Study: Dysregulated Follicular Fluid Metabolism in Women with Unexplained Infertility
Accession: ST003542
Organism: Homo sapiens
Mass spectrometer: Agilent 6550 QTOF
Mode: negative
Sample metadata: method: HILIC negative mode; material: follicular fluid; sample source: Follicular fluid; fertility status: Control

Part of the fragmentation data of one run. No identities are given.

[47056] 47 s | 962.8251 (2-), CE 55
102.9501 11
112.9842 999
113.9872 18
120.1397 13
158.9756 10
180.9689 196
181.9746 21
226.9563 19
238.9319 29
248.9592 451
249.9248 15
249.9560 28
316.9455 343
317.9581 14
318.9478 24
378.9079 11
384.9330 133
386.9434 14
442.8365 15
452.8726 26
452.9217 110
453.8869 14
510.8794 13
520.8654 17
520.9104 43
533.8735 10
656.8812 11

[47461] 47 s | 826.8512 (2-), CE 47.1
101.2487 12
102.9590 12
108.6689 11
110.8016 14
112.9842 999
113.9689 14
113.9886 25
114.9745 14
114.9902 20
132.7506 11
160.4879 11
180.9720 239
181.9743 12
182.9753 12
242.9440 22
248.9594 484
249.9536 14
250.9685 14
306.8932 11
316.9464 266
317.9151 12
317.9505 17
318.9506 10
384.8685 17
384.9337 58
452.8652 11
452.9268 21

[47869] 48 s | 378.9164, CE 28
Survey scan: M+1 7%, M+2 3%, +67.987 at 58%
102.9632 43
104.9541 29
108.9838 23
109.9894 16
130.9653 441
131.9530 31
131.9733 15
132.9490 22
132.9712 12
133.9646 24
146.9564 32
158.9709 49
159.9772 26
172.9741 41
174.8768 14
174.9541 999
175.1087 14
175.9564 30
176.0304 70
176.9178 17
176.9554 23
178.9519 22
202.1457 10
254.0276 15
306.9456 29

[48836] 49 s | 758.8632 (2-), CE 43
112.9840 999
113.9889 18
180.9721 276
216.9349 11
248.9586 427
249.9655 16
250.9439 13
316.8918 12
316.9476 197
318.9427 11
384.8624 13
384.9349 64

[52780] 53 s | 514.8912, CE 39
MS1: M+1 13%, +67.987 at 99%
104.9516 26
109.9852 22
112.9802 52
113.9836 18
130.9663 338
131.9573 29
131.9706 19
158.9713 17
160.9629 12
174.9544 999
175.9371 20
175.9600 23
176.9557 52
178.9456 11
244.9461 17

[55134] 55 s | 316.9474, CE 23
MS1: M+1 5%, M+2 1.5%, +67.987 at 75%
112.9858 999
113.9820 25
114.9820 26
180.9658 26

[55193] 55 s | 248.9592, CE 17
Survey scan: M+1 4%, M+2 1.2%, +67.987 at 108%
112.9853 999

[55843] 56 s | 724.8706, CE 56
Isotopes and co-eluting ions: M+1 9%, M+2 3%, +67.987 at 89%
112.9845 999
113.9893 31
180.9349 23
180.9674 56
181.9582 11
248.9153 12
248.9611 25

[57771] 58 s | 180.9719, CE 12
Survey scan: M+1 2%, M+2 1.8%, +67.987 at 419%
114.9894 999

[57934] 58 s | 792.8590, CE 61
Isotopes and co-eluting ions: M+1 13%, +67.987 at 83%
112.9847 999
113.9851 32
180.9707 107
237.0902 51
248.9148 19
248.9565 66
305.0768 19

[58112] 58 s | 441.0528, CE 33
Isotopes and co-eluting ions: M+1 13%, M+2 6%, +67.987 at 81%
102.9546 29
112.9856 31
237.0899 999
238.0929 106
239.0887 38

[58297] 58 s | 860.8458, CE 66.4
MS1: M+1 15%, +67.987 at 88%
108.8966 13
112.9847 999
113.9837 16
170.9351 12
180.9537 39
180.9717 130
237.0876 70
248.9309 30
248.9579 78
305.0740 34

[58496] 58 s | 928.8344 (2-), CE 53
109.6790 13
112.9843 999
113.9842 28
114.9897 40
174.9188 16
180.9707 232
184.0240 12
224.6431 19
237.0918 67
242.9488 17
248.9585 539
250.9570 15
262.9489 14
262.9765 13
305.0743 89
307.0859 13
316.8915 37
316.9444 231
317.9131 22
317.9439 11
384.8708 11
384.9392 82
385.9326 12
440.9763 15
441.0446 27
442.0593 13
452.8851 18
452.9244 81
453.9250 18
469.9319 12
508.9687 11
510.0402 13
520.8705 22
520.9128 28
521.8418 14
588.8834 20

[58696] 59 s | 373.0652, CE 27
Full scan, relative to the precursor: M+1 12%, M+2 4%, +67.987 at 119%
102.9548 39
112.9850 21
237.0905 999
238.0920 131
239.0876 54

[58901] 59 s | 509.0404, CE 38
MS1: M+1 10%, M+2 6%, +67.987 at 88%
102.9545 12
112.9848 119
237.0898 999
238.0937 96
239.0873 26
305.0763 17

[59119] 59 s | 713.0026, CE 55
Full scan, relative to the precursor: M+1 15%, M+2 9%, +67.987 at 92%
102.9532 13
104.9532 17
112.9850 459
237.0905 999
238.0926 77
239.0885 46
305.0283 16
305.0775 71
306.0855 10

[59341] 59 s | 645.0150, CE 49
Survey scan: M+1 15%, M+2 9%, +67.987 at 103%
112.9846 251
237.0901 999
238.0912 91
239.0873 46
305.0746 51

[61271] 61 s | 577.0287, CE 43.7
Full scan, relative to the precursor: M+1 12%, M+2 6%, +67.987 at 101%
102.9541 12
112.9849 177
237.0898 999
238.0905 133
239.0303 12
239.0835 30
305.0432 10
305.0782 28

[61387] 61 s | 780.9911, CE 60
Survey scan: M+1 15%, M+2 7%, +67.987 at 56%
100.9054 15
112.9833 357
113.9761 14
180.9422 27
184.0306 11
237.0897 999
237.1447 13
238.0917 120
239.0435 16
239.0838 59
305.0769 113
307.0635 11

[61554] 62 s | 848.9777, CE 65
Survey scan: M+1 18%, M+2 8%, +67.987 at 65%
112.9845 636
113.9691 58
113.9898 42
180.9731 57
203.0523 15
237.0897 999
238.0562 26
238.0944 88
239.0872 57
248.9602 10
259.0498 11
260.0768 20
305.0781 132
306.0658 18
321.0317 24

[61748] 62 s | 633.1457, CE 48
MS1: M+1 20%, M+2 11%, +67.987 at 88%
237.0903 999
238.0914 90
239.0869 42

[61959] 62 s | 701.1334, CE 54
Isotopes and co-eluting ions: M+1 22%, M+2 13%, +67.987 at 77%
112.9851 12
237.0904 999
238.0940 120
239.0851 46

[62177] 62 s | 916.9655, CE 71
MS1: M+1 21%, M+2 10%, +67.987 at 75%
102.9577 51
112.9845 787
114.0542 13
131.0908 25
141.9888 11
164.0671 18
180.9512 63
180.9712 38
182.0538 11
184.0514 22
186.0360 21
202.0399 15
213.9344 39
237.0897 999
238.0921 137
239.0301 15
239.0897 75
259.0666 16
297.0101 29
305.0379 20
305.0785 292
306.0809 48
307.0616 14
344.0257 14
373.0705 22
374.0053 11
374.0529 24
571.9404 17

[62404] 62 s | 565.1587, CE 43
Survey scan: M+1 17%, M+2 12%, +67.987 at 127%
237.0904 999
238.0935 99
239.0842 36

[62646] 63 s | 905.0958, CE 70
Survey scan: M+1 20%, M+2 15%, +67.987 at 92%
112.9676 19
112.9846 47
184.0430 11
237.0895 999
238.0913 94
239.0844 37
305.0216 11
305.0778 64
306.0804 14
497.1736 14

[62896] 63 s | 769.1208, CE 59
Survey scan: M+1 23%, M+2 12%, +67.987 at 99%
102.9534 13
112.9852 30
237.0907 999
238.0931 83
239.0863 49
305.0770 23

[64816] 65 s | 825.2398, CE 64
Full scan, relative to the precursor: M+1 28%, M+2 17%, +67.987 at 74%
237.0909 999
238.0928 106
239.0858 41

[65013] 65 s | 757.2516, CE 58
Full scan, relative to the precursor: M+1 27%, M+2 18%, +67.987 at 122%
237.0906 999
238.0913 88
239.0852 51

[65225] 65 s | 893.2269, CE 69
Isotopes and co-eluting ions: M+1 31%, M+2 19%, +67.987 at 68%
237.0902 999
238.0591 21
238.0912 115
239.0865 48

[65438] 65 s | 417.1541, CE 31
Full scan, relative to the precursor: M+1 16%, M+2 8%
106.9806 12
237.0907 999
238.0934 101
239.0867 48

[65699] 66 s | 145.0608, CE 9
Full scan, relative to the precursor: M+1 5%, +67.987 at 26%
101.0633 229
102.0136 56
102.0318 44
104.9577 134
109.0420 25
110.0334 213
127.0087 66
127.0520 999

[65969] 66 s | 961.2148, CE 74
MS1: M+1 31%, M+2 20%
123.9901 15
124.0060 22
191.9915 11
237.0899 999
237.1614 12
238.0909 105
239.0489 10
239.0879 54
295.0021 14
295.0484 13
305.0740 15

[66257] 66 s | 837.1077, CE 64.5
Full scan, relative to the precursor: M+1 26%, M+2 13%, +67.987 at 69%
104.0380 12
112.9641 16
112.9803 15
116.0748 14
124.0067 38
125.0108 11
147.0452 16
170.9176 16
184.9501 20
193.0331 12
207.0833 17
237.0411 35
237.0897 999
238.0634 31
238.0930 113
239.0560 30
239.0854 82
259.0782 12
305.0215 14
305.0453 14
305.0634 18
307.9961 17
347.0603 16
497.1774 11

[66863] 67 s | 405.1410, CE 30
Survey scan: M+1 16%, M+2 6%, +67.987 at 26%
109.0318 17
123.9783 12
124.0060 26
127.0518 44
145.0614 113
146.0655 21
148.9422 11
207.0703 17
237.0900 999
238.0650 21
238.0940 107
239.0832 37

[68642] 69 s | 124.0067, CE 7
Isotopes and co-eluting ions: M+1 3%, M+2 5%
107.9685 113
124.0054 999

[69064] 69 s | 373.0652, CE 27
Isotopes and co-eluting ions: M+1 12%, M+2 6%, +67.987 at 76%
102.9548 22
112.9841 33
125.0700 14
126.0138 11
130.0653 11
145.0129 10
209.0427 17
237.0911 999
238.0932 94
239.0850 37
305.0222 13
305.0609 11

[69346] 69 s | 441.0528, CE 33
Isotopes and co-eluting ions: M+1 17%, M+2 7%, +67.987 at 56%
112.9710 13
112.9849 29
124.0067 105
181.9648 14
237.0908 999
238.0645 39
238.0928 83
239.0422 11
239.0826 25
240.0898 11

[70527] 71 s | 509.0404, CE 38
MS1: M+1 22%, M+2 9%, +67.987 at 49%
102.9556 13
110.0990 11
112.9724 53
112.9854 118
113.9835 12
124.0064 247
125.9924 13
181.9291 12
181.9538 14
187.0717 22
188.9733 11
203.0599 11
237.0903 999
238.0898 111
239.0855 42
240.0490 12
257.0194 10
305.0383 12

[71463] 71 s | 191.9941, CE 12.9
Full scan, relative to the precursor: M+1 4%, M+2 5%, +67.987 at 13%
109.9273 13
124.0060 999
125.0052 129
126.0003 157
135.0384 18

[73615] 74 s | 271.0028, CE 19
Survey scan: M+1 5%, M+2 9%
100.9663 13
113.0332 17
116.0507 29
124.0064 999
124.9871 24
125.0030 33
126.0023 31
130.0564 18
143.0665 23
145.0597 23
148.9780 15
151.9067 20
157.0784 13
186.0531 28
192.9992 15
203.0809 67
204.0677 24
